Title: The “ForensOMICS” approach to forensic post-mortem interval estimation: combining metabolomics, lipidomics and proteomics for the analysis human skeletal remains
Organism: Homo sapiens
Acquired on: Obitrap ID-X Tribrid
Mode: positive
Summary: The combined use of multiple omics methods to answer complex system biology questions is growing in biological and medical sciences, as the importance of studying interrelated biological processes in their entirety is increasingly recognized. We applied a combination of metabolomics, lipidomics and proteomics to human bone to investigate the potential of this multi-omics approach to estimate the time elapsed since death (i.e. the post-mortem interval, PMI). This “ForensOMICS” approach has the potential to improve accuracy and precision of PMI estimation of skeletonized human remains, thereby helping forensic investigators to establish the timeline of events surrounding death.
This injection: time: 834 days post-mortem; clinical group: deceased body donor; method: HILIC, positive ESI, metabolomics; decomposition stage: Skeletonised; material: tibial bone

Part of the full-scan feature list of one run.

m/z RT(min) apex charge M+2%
238.0790 2.86 1.7e5 - -
121.0429 2.86 1.0e5 - -
172.1326 2.86 1.0e5 - -
487.9736 2.86 1.0e5 - -
258.1440 2.86 8.2e4 - -
280.1262 2.86 8.1e4 - -
341.2427 2.86 6.9e4 - -
344.2421 2.86 6.7e4 - -
274.1387 2.86 6.2e4 - -
138.0544 2.86 6.2e4 - -
323.1684 2.87 2.4e5 - -
173.4593 2.87 2.1e5 - -
805.9967 2.87 1.7e5 - -
284.1598 2.87 1.7e5 - -
592.4175 2.87 1.6e5 - -
502.6490 2.87 1.5e5 3 -
526.4298 2.87 1.4e5 - -
744.5817 2.87 1.3e5 - -
583.0735 2.87 1.2e5 3 -
788.6069 2.87 1.2e5 - -
296.1225 2.87 1.1e5 - -
993.7457 2.87 1.1e5 - -
507.2433 2.87 1.1e5 - -
656.5290 2.87 1.1e5 - -
773.9822 2.87 1.1e5 - -
596.5079 2.87 1.0e5 - -
301.1860 2.87 9.9e4 - -
638.9714 2.87 9.7e4 - -
224.1000 2.87 9.5e4 - -
796.9823 2.87 9.0e4 - -
532.3318 2.87 8.5e4 - -
665.7948 2.87 8.4e4 - -
393.2093 2.87 8.3e4 - -
708.5094 2.87 7.8e4 - -
437.2349 2.87 7.7e4 - -
568.7328 2.87 7.4e4 - -
369.1763 2.87 7.4e4 - -
517.6595 2.87 7.2e4 - -
729.5900 2.87 7.0e4 - -
498.2547 2.87 6.9e4 - -
755.9466 2.87 6.9e4 - -
135.0548 2.87 6.7e4 - -
612.4245 2.87 6.6e4 - -
453.7842 2.87 6.5e4 - -
745.4724 2.87 6.4e4 - -
946.1498 2.87 6.2e4 - -
256.1647 2.87 5.6e4 - -
488.6429 2.87 5.4e4 - -
391.1582 2.87 5.2e4 - -
198.1230 2.88 1.2e5 - -
316.1857 2.88 1.1e5 - -
338.1678 2.88 8.6e4 - -
447.2228 2.89 7.4e4 - -
328.2656 2.89 4.9e4 - -
546.6749 2.89 7.1e4 - -
276.1546 2.90 1.3e5 - -
199.0707 2.90 1.2e5 - -
536.4017 2.90 9.0e4 - -
224.1387 2.90 5.1e4 - -
130.0858 2.91 2.4e5 - -
399.3574 2.91 1.5e5 - -
256.1171 2.91 1.2e5 - -
142.0858 2.91 9.3e4 - -
471.7947 2.91 9.0e4 - -
114.0545 2.91 8.3e4 - -
142.0494 2.91 7.5e4 - -
800.5580 2.91 7.1e4 - -
268.1281 2.91 6.4e4 - -
129.1382 2.91 6.2e4 - -
532.0003 2.91 6.0e4 - -
770.5476 2.92 3.1e5 - -
131.1619 2.92 2.9e5 - -
327.2267 2.92 2.5e5 1 -
816.6384 2.92 2.3e5 - -
513.8873 2.92 2.2e5 - -
930.0752 2.92 2.1e5 - -
494.8105 2.92 1.9e5 - -
592.7522 2.92 1.9e5 3 -
528.4045 2.92 1.8e5 - -
139.1225 2.92 1.8e5 - -
300.2888 2.92 1.8e5 - -
668.4804 2.92 1.7e5 - -
349.1834 2.92 1.7e5 - -
483.3756 2.92 1.7e5 - -
740.4620 2.92 1.7e5 - -
858.0978 2.92 1.6e5 2 -
477.3089 2.92 1.6e5 - -
184.1074 2.92 1.5e5 - -
721.5053 2.92 1.4e5 1 -
682.9967 2.92 1.4e5 - -
401.2612 2.92 1.4e5 - -
312.1542 2.92 1.4e5 - -
506.3912 2.92 1.2e5 - -
580.4278 2.92 1.2e5 - -
861.6674 2.92 1.2e5 - -
844.0826 2.92 1.1e5 - -
700.5545 2.92 1.1e5 - -
612.7589 2.92 9.9e4 - -
949.7198 2.92 9.8e4 - -
612.5025 2.92 9.5e4 - -
